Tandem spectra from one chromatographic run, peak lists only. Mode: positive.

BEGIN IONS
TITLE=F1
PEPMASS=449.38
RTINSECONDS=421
361.3806 10
373.3883 12
375.2514 19
376.2298 9
387.3380 21
389.2882 30
390.2714 16
399.2843 8
403.3158 8
405.3914 42
406.3388 17
413.2474 8
414.3479 8
417.2667 100
418.2704 60
419.4041 8
431.2744 76
432.3023 30
END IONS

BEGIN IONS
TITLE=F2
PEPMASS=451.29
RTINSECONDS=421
323.3095 7
347.2673 6
349.3060 5
363.3412 7
375.2663 8
377.2892 15
389.2626 12
391.2428 27
401.3450 8
405.2430 7
407.2491 24
415.0699 12
418.4156 12
419.2344 100
421.3322 5
432.4980 16
433.2608 67
434.3818 7
END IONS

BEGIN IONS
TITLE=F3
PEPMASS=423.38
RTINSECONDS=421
335.2761 8
347.2605 7
349.1063 16
350.2278 8
359.1872 6
361.2073 14
363.1361 27
364.2032 10
373.2027 7
377.1912 8
379.2464 19
380.3198 6
387.3366 10
391.1950 100
392.2874 22
395.2548 8
405.2142 59
406.3136 20
END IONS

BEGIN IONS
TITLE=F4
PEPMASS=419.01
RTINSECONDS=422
229.1178 7
331.3507 8
343.1379 13
344.2643 7
345.3050 16
357.3037 19
358.2557 8
359.3239 28
361.3199 7
373.2851 9
374.2516 9
375.2376 43
383.2819 13
386.4155 37
387.2422 100
391.3533 9
400.2551 21
401.2272 79
END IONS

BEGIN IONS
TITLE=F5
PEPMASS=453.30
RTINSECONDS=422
209.2468 10
228.1665 7
322.3653 13
325.2744 8
365.2400 13
377.2371 9
379.3419 30
389.2148 7
391.3857 18
393.3095 41
394.3355 10
409.2889 24
417.3772 18
421.2099 100
422.2291 16
425.2395 11
435.3084 91
436.5067 10
END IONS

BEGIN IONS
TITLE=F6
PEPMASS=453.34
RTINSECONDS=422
209.1129 6
322.3266 17
365.2688 11
379.2463 18
380.3188 7
391.2629 11
393.2968 35
394.2226 16
407.3245 6
409.2523 23
410.4254 6
417.2122 5
418.3655 5
421.2201 86
422.2890 30
425.2778 10
435.3609 100
436.3611 21
END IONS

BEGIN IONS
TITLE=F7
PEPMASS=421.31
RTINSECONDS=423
317.3752 6
333.3964 8
345.3030 8
347.2025 17
359.3125 11
361.3208 20
362.2085 11
363.3463 10
371.2661 7
375.3468 10
377.3125 31
378.2787 7
389.2461 100
390.2959 25
391.4422 7
393.2695 8
403.2664 79
404.2588 21
END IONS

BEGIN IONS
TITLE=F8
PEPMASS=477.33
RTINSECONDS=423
345.1612 5
349.2863 7
373.2798 8
389.3299 10
401.2996 13
403.3554 18
413.3617 5
415.3305 18
417.2698 28
431.4212 7
433.3497 40
441.2775 10
445.2484 100
446.3226 6
447.3129 7
449.3948 5
459.3345 64
460.3073 5
END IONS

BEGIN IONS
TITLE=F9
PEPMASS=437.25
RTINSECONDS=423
305.2443 4
333.3269 7
349.2940 6
361.3383 7
363.3116 13
373.2154 6
375.1673 10
377.2200 26
387.1573 6
391.2610 7
393.2686 25
401.4071 7
405.2278 100
406.3259 5
407.3329 4
409.2860 5
419.2378 60
420.3466 5
END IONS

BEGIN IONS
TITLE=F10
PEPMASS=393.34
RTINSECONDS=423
305.3221 13
315.2035 6
319.3036 20
320.2899 10
321.3148 6
331.3109 13
333.2897 23
334.2468 18
343.1350 10
347.2462 15
349.3118 24
350.2128 9
357.1524 7
361.2243 100
362.2090 34
365.1973 17
375.2359 56
376.2340 52
END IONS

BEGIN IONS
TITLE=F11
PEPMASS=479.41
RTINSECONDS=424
333.2532 5
351.2301 7
375.2743 6
377.3194 7
389.2737 7
391.2733 10
403.2581 9
405.2404 24
417.2797 18
419.2176 32
429.1245 5
433.4099 5
435.2246 38
443.2517 7
447.2603 100
451.4762 7
461.2472 73
462.3307 8
END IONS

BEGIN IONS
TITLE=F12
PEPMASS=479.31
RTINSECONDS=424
347.2653 7
349.0912 5
351.2731 6
363.2959 6
375.2421 7
389.3501 5
391.2362 9
403.3205 11
405.3324 16
417.3695 15
419.2828 38
429.4119 6
433.2032 8
435.3213 33
443.2589 7
447.2773 100
461.2947 61
462.3655 6
END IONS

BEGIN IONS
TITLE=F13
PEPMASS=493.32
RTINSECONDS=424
335.3154 5
365.3188 6
391.3148 5
405.4360 7
417.4246 7
419.3202 13
429.4405 5
431.3851 17
433.3145 28
447.3713 5
449.2987 29
457.1825 9
460.6721 5
461.2803 100
462.2870 5
463.3914 8
465.3327 6
475.2723 58
END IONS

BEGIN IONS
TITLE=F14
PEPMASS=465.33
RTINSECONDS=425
333.3331 4
337.2662 5
361.2688 6
363.3010 5
377.2584 6
379.2702 4
389.2457 9
391.2667 14
401.3037 4
403.2549 14
405.2680 31
415.2242 4
419.3907 4
421.3391 31
429.1674 7
433.2389 100
447.2764 59
448.4439 5
END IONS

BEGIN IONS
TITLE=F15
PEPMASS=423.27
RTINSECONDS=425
295.2767 4
335.2115 7
347.3424 5
349.2320 13
359.2033 6
361.2496 11
363.2862 24
373.2884 8
377.1976 6
379.2565 24
387.3323 7
390.3783 17
391.2218 100
392.2397 5
395.1963 5
404.4806 14
405.2625 59
406.2659 5
END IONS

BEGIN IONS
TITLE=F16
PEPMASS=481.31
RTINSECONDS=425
353.2900 7
377.3370 6
379.4658 7
391.2962 4
393.2572 10
395.2817 4
405.1997 10
407.2509 24
417.3158 4
419.4134 12
421.2774 33
431.3789 5
435.2267 6
437.3448 25
445.2155 6
449.2734 100
453.3600 4
463.3066 65
END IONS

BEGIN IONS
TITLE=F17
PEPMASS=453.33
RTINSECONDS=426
309.1826 6
322.3562 10
340.3654 7
349.2511 6
351.2448 7
365.2487 8
377.0490 8
379.2618 24
391.2314 7
393.2779 45
407.3450 5
409.2326 23
417.4301 7
421.2426 100
422.3978 11
425.3518 6
435.3459 96
436.2762 7
END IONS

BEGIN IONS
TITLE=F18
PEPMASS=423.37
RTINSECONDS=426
279.1475 5
305.1514 5
335.2495 9
347.2825 7
349.2266 20
350.2598 6
361.2032 10
363.2209 38
364.2811 7
365.3136 5
379.2232 24
387.3079 9
391.2296 100
392.3344 9
393.1694 6
395.3244 10
405.2775 56
406.3027 8
END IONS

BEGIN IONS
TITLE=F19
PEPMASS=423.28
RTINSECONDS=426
293.2383 6
321.2183 7
331.1980 6
335.2624 16
347.2814 10
349.2092 24
359.0793 7
361.2459 16
363.1321 44
365.2963 9
373.2106 8
379.3876 19
387.1521 12
391.2257 100
392.3536 10
395.2193 13
405.2613 67
406.3610 6
END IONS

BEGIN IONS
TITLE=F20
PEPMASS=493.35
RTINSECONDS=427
347.3367 5
365.1784 8
389.2190 6
391.1563 6
405.3244 10
417.3833 8
419.2738 16
429.4111 5
431.2874 14
433.3927 27
435.3171 6
443.1902 5
449.2755 33
457.1920 7
461.2819 100
462.4194 7
463.3431 6
475.2917 64
END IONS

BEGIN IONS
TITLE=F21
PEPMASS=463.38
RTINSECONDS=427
335.3176 8
359.2084 7
361.2433 7
373.3206 8
375.2601 11
387.3421 12
389.2339 13
399.3644 6
401.2563 19
403.2210 25
417.2366 8
419.2373 45
427.3710 8
431.2705 100
432.2663 6
433.3266 6
435.2634 9
445.2897 75
END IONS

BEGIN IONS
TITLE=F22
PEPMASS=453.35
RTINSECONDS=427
325.3809 4
340.2823 10
349.2120 4
365.2997 7
379.2881 15
380.3360 4
391.3601 5
393.2686 24
394.2420 11
407.2725 4
409.2953 16
410.3499 5
417.3412 5
421.2890 67
422.3575 31
426.3376 5
435.3867 100
436.3664 17
END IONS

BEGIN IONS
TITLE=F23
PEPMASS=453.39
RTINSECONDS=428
209.1526 9
322.3051 16
340.3912 9
365.2911 8
377.3631 7
379.3160 27
391.2105 13
393.2480 46
394.2931 9
403.2634 6
407.3423 6
409.3442 22
417.3445 9
421.2608 100
422.3387 9
425.3078 8
435.3504 93
436.2966 9
END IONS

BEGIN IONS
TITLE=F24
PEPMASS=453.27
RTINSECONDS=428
209.1895 9
250.9916 6
307.3432 9
308.9703 6
321.2570 6
322.2843 14
365.3390 11
377.2683 6
379.3703 19
391.3008 14
393.1883 43
394.2474 10
409.3155 22
417.3513 7
421.1957 100
423.3098 8
425.2547 9
435.2931 98
END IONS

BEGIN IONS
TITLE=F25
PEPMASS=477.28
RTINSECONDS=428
349.3297 9
373.2368 5
375.3648 7
389.2587 5
401.2050 11
403.2213 18
413.4337 6
415.3156 21
417.2340 24
433.2379 41
441.3646 11
445.3347 100
446.2879 5
447.4337 5
449.3665 7
458.7494 11
459.4036 55
460.2974 6
END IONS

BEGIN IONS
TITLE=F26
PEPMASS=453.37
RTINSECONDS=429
209.1368 3
322.3145 14
325.1476 3
349.3111 3
365.2454 3
379.2175 10
389.3236 3
391.3742 8
393.3115 15
395.3185 4
403.2687 3
409.2887 10
417.3348 4
421.3348 51
422.3423 4
425.2740 4
435.4487 100
436.4770 4
END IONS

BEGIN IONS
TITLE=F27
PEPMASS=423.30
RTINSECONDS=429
335.2648 8
347.3149 10
349.2114 23
359.0350 8
361.1785 13
363.2940 35
364.3132 13
365.3670 8
373.2879 7
377.4292 9
379.2423 27
380.2975 10
387.2758 11
391.2928 100
392.3230 26
395.3692 9
405.2002 64
406.2642 27
END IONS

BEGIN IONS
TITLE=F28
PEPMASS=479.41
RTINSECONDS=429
333.2281 6
347.2631 5
351.2152 6
375.3312 7
391.3863 7
403.3449 8
405.3124 22
417.3576 11
419.2832 30
421.2958 5
429.3507 6
433.3354 8
435.3271 34
443.3420 7
447.2795 100
448.3760 7
461.2998 67
462.2975 6
END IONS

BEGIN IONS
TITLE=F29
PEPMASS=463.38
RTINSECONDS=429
359.2652 4
361.4040 5
375.2647 9
377.2050 5
387.1493 9
389.3044 15
401.3618 14
403.3070 23
413.3817 4
417.3017 6
419.2686 37
427.2235 7
431.2422 100
432.3300 5
433.3119 6
435.3493 4
445.2266 58
446.2506 8
END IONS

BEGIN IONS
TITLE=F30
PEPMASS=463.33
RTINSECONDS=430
317.2570 5
331.3319 6
335.2944 6
361.2681 6
375.2932 7
387.2487 11
389.4095 16
401.3321 17
403.3094 27
413.4146 6
417.2511 8
419.2721 40
427.3676 7
431.2358 100
433.3102 5
435.2887 6
445.3172 62
446.3755 6
END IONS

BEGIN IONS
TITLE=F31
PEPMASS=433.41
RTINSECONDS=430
333.2927 8
345.1734 11
346.2801 10
358.2999 10
359.3098 20
370.6890 8
371.4268 11
373.3507 34
374.3399 22
387.2753 12
389.2303 54
390.2690 30
398.2897 9
401.3134 100
402.2825 67
405.4279 10
415.3014 77
416.3219 57
END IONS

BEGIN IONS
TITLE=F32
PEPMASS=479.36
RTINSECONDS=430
321.3803 5
351.3580 6
375.3328 7
377.2682 5
391.2903 9
403.3428 9
405.2859 14
417.2858 19
419.2278 30
429.2586 6
433.2727 6
435.2617 37
443.4807 5
447.2639 100
448.2743 5
451.2957 6
461.2950 60
462.4406 6
END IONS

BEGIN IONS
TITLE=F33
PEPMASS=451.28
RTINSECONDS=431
277.0388 6
347.3563 7
363.3428 10
375.1696 10
377.3101 24
389.3461 9
391.3527 48
392.3505 8
401.2292 9
406.7033 7
407.3730 26
408.4651 6
415.3221 9
419.1881 100
420.3714 22
421.3637 8
433.3666 80
434.2474 12
END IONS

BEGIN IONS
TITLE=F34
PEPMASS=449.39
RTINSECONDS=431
317.2156 5
321.2891 5
345.2786 6
361.3025 9
373.2873 9
375.2397 15
387.3477 16
389.1561 27
390.2774 5
391.3213 6
403.3575 6
405.3547 32
413.3080 8
417.2475 100
418.4230 16
419.4007 5
431.3604 53
432.4539 10
END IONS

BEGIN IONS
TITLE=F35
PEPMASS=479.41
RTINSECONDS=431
321.2725 7
349.2051 5
351.2474 5
375.2979 8
391.2767 9
403.2856 8
405.2304 19
417.2940 16
419.2531 30
429.2378 6
433.2719 6
435.2477 33
443.4231 6
447.2453 100
448.3753 8
451.3913 6
461.2439 53
462.2745 5
END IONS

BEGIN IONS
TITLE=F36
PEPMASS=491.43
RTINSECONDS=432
363.3097 7
387.2529 11
389.2514 5
403.3423 7
415.3188 7
417.2363 17
419.2133 5
429.2979 14
431.1974 34
445.2939 7
447.2918 34
455.3381 11
459.2871 100
460.2369 5
461.4110 7
463.3389 7
473.2809 63
474.3267 7
END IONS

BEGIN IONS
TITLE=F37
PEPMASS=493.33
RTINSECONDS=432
363.2441 4
365.2817 7
389.2935 6
391.3067 4
405.3036 8
417.2746 7
419.2814 19
429.2309 5
431.3611 17
433.3970 29
443.3308 6
447.2133 6
449.3214 31
457.2736 7
461.2636 100
463.3112 6
465.2928 5
475.2553 49
END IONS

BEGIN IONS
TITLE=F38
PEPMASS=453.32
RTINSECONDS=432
209.1784 3
322.3851 17
340.3742 4
365.3112 3
379.2817 10
391.1522 6
393.2574 14
394.2342 6
407.2873 4
409.2672 14
410.2491 3
417.1698 4
421.2668 50
422.1564 9
423.2937 4
425.3566 4
435.3718 100
436.3055 9
END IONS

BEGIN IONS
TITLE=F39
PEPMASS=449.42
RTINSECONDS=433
321.2074 7
361.3493 12
362.4336 7
375.2606 12
376.3443 8
387.2805 16
389.2928 33
390.1455 16
391.2170 10
404.3247 9
405.2430 42
406.3342 13
417.2594 100
418.3129 58
421.3125 15
431.2957 56
432.2874 40
433.3454 6
END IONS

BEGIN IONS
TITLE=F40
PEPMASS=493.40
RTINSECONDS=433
335.2518 5
347.3577 5
361.2152 5
389.2199 8
405.2420 9
417.2414 7
419.3260 17
431.2948 14
432.6927 5
433.3195 26
435.1922 5
443.2877 5
449.2174 31
457.3211 5
461.2455 100
463.2917 5
475.2715 59
476.2740 5
END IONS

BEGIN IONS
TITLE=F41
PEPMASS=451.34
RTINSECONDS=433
363.3427 7
373.3750 5
375.2133 7
377.3125 14
378.2433 8
389.2539 13
390.3411 7
391.2192 38
392.2540 16
393.2700 6
407.2771 32
408.3670 10
415.3259 6
419.1859 100
420.3041 33
421.3479 6
433.2524 55
434.3584 25
END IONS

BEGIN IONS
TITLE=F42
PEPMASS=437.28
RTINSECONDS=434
317.1982 7
333.1774 8
335.2349 13
349.3188 12
363.3384 17
364.3483 12
375.3557 16
376.4249 9
377.2747 45
378.2559 14
391.3321 8
393.3245 25
394.1700 8
405.2635 100
406.2271 34
409.1711 9
419.2358 73
420.2844 29
END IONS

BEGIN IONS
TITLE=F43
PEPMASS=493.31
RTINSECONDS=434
335.3405 6
365.3141 6
389.1788 5
405.2929 9
417.3963 7
419.3589 19
431.3344 12
433.2932 31
435.2880 6
443.2205 6
447.1566 8
449.3698 32
457.2197 7
460.6642 9
461.2844 100
463.3828 5
474.4035 6
475.2938 61
END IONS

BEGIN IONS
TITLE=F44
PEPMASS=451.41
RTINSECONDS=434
319.3621 9
333.2057 11
349.2904 13
363.4366 9
377.3555 26
378.2824 13
387.2593 8
389.3337 12
391.2493 38
392.1715 17
393.2731 7
405.2560 8
407.3003 33
408.3188 12
419.2324 100
420.2687 46
433.2611 67
434.4099 47
END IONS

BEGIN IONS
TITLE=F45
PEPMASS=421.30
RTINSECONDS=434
231.0503 8
333.2539 17
345.2410 7
347.2826 16
359.2159 15
361.2648 27
362.2620 17
363.3043 8
371.2301 8
375.2303 12
377.2866 40
378.3358 8
389.2554 100
390.2341 34
391.3318 8
393.2872 10
403.2518 81
404.3294 34
END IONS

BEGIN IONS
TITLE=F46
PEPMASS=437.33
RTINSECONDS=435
333.2209 9
337.3884 7
349.2477 16
361.3161 7
363.2023 24
375.2485 11
376.4343 8
377.2281 41
378.2529 7
391.3734 8
393.3615 25
394.3340 9
405.2309 100
406.2545 17
407.1572 8
409.3321 11
419.2852 66
420.2796 22
END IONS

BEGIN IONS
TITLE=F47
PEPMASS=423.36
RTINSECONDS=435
305.0883 5
319.1814 5
321.3468 7
335.2291 8
347.2674 7
349.2735 21
361.3459 14
363.3261 35
365.2560 7
373.2558 7
377.3490 9
379.2157 24
387.2175 8
391.1987 100
392.3057 16
395.3950 5
405.2733 69
406.3107 11
END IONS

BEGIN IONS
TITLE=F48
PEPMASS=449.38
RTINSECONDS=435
321.2852 7
347.3600 5
361.2967 7
373.2785 8
375.3344 12
387.3203 14
389.2542 23
399.2541 6
403.2556 8
405.2722 31
413.3755 11
417.2610 100
418.2645 9
419.3084 5
421.3280 7
430.6756 7
431.3013 64
432.2984 7
END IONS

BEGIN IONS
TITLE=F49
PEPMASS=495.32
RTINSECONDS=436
367.1905 4
391.3538 9
393.3502 5
407.3436 7
419.3368 9
421.2564 21
433.3686 12
434.8181 7
435.4408 24
445.2974 5
449.1836 5
451.2754 26
459.2497 10
463.2387 100
464.1289 5
465.3264 5
467.1853 6
477.2477 55
END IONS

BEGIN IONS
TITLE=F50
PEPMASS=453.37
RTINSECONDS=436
209.2153 4
322.3260 18
365.3093 4
379.2419 9
380.2525 4
391.3470 6
392.2947 3
393.2437 11
394.2359 5
407.3133 3
409.3020 10
410.3242 4
417.2707 3
421.2692 40
422.3560 14
425.3200 4
435.3911 100
436.3479 12
END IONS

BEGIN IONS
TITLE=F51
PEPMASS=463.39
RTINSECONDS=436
335.2408 9
359.2673 6
361.3680 6
375.3235 10
387.2447 9
389.1750 15
401.3347 17
403.3228 26
404.3185 6
413.1891 6
417.2462 7
419.2287 44
427.3686 11
431.2647 100
432.3274 9
435.3888 7
445.2638 69
446.3505 16
END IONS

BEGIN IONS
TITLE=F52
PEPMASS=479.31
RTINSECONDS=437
333.1515 7
351.3433 5
375.2458 6
379.2674 5
391.3499 9
403.3390 8
405.2610 18
417.2225 16
419.3436 30
429.3763 5
433.3658 5
435.3770 30
443.4161 8
447.2386 100
449.4217 6
451.2969 6
461.3334 64
462.3307 5
END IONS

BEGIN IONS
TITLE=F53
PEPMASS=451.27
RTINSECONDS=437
319.1643 7
347.1596 12
349.2943 6
361.2802 7
363.3431 8
377.2497 22
379.1747 6
387.3197 9
389.2535 15
391.2599 54
392.2876 9
401.3649 6
405.2149 13
407.2204 37
419.2747 100
420.3967 6
421.2712 11
433.3791 66
END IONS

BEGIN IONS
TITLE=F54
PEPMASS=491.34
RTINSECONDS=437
363.2152 7
385.3658 6
387.2853 6
389.3219 5
403.3061 8
415.2624 11
417.2441 22
429.3149 13
431.2509 27
441.4819 5
445.2413 8
447.3496 40
455.3358 8
459.2678 100
461.3694 6
463.3904 9
473.2835 69
474.3378 7
END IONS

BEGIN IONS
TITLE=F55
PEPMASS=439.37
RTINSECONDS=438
307.2527 10
351.2973 9
365.1458 46
377.3605 11
378.3947 9
379.3245 43
380.2412 23
381.2623 9
389.3418 9
393.1223 12
394.3951 9
395.3746 19
407.2230 100
408.3325 29
409.2985 9
411.3303 12
421.2423 66
422.3297 45
END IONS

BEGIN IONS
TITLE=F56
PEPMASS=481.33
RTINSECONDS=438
321.3412 4
335.3505 4
353.3049 9
377.1880 9
379.3064 6
391.1832 4
393.3747 12
405.3109 7
407.2575 23
417.3965 6
419.2477 14
421.2195 43
431.3198 4
437.4028 23
445.2552 8
449.2499 100
451.3748 8
463.2778 56
END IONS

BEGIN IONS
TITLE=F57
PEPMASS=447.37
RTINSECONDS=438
359.2265 9
371.2862 10
373.2708 16
374.2926 10
385.1414 18
387.2209 23
388.3262 16
397.1747 14
403.2816 40
404.3815 19
411.2352 11
412.2738 12
415.2227 100
416.3528 44
417.3114 9
419.2265 9
429.2729 68
430.3597 38
END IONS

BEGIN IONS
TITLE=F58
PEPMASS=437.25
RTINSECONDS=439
321.3257 8
333.1094 10
349.3701 9
361.2498 12
363.2294 17
375.2795 15
377.2350 31
378.3291 10
387.2118 6
391.3468 9
393.3174 32
401.3953 9
405.2921 100
406.3487 18
407.3938 8
409.2886 8
419.2398 70
420.2090 14
END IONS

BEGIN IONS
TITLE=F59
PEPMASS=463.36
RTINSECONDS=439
359.2177 7
361.2784 6
373.2002 5
375.3434 10
387.3105 11
389.2307 17
401.3021 18
403.2312 26
404.0500 5
413.3287 6
419.3071 37
427.2793 9
431.2547 100
432.3476 6
433.2933 7
435.2797 7
445.2765 73
446.2874 5
END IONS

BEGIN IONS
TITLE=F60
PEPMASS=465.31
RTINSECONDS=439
333.2166 5
337.2936 6
361.2430 5
363.3503 6
375.3041 6
377.3082 10
389.3391 11
391.2171 21
401.3060 6
403.2901 17
405.3446 32
407.3648 7
419.3666 5
421.2454 36
433.2628 100
435.3541 7
437.3131 5
447.2617 66
END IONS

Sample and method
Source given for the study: uncultured eukaryote
Mass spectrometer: LTQ XL
Preparation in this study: Seawater dissolved organic matter extracted on PPL resin, eluted with methanol; LTQ XL mass spectrometry.
Setting: pier seawater
Material: marine dissolved organic matter from seawater
Extract: PPL resin solid-phase extraction, methanol eluate
Method: LTQ XL
Project: SIO Pierwater Marine DOM extract by PPL Resin
